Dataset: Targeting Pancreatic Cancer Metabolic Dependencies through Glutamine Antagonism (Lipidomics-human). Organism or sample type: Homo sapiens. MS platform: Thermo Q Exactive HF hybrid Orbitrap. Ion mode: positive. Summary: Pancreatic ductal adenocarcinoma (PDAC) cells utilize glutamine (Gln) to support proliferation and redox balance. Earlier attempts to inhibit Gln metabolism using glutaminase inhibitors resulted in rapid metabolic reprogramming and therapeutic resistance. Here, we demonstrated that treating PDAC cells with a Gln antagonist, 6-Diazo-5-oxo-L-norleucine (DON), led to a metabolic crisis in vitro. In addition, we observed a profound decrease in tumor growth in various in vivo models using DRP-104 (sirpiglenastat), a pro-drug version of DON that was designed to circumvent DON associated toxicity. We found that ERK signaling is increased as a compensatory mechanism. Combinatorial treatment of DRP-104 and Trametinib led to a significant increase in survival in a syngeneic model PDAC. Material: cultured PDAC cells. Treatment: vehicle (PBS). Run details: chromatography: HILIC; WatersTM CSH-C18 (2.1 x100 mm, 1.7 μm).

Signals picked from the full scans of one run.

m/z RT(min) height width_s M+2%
247.129 9.49 3.2e4 8 -
73.077 9.49 2.9e4 90 -
433.110 9.49 2.6e4 15 -
194.118 9.49 2.6e4 30 -
111.081 9.49 2.4e4 15 -
270.047 9.49 1.9e4 19 -
139.048 9.49 1.8e4 44 -
114.055 9.51 9.7e4 15 -
212.150 9.51 9.0e4 23 -
194.113 9.51 3.0e4 13 -
252.108 9.51 2.2e4 10 -
270.315 9.51 2.0e4 51 -
314.084 9.51 1.9e4 13 -
204.072 9.54 4.2e4 24 -
134.060 9.54 4.0e4 9 -
109.065 9.54 3.7e4 16 -
77.736 9.54 3.1e4 5 -
121.453 9.54 2.7e4 24 -
105.074 9.54 1.9e4 64 -
182.127 9.56 1.3e5 5 -
212.039 9.56 9.5e4 27 -
192.060 9.56 7.8e4 12 -
204.087 9.56 6.9e4 19 -
193.095 9.56 6.0e4 24 -
192.158 9.56 5.0e4 7 -
248.027 9.56 4.7e4 22 -
411.128 9.56 4.0e4 13 -
301.047 9.56 3.9e4 19 -
77.781 9.56 3.8e4 12 -
129.092 9.56 2.9e4 19 -
164.071 9.56 2.7e4 19 -
145.068 9.56 2.6e4 14 -
181.009 9.56 2.5e4 15 -
160.076 9.56 2.1e4 22 -
260.020 9.58 5.5e4 16 -
121.498 9.58 4.4e4 15 -
186.076 9.58 2.6e4 20 -
312.108 9.58 2.2e4 14 -
260.197 9.58 1.9e4 15 -
244.129 9.60 4.7e4 16 -
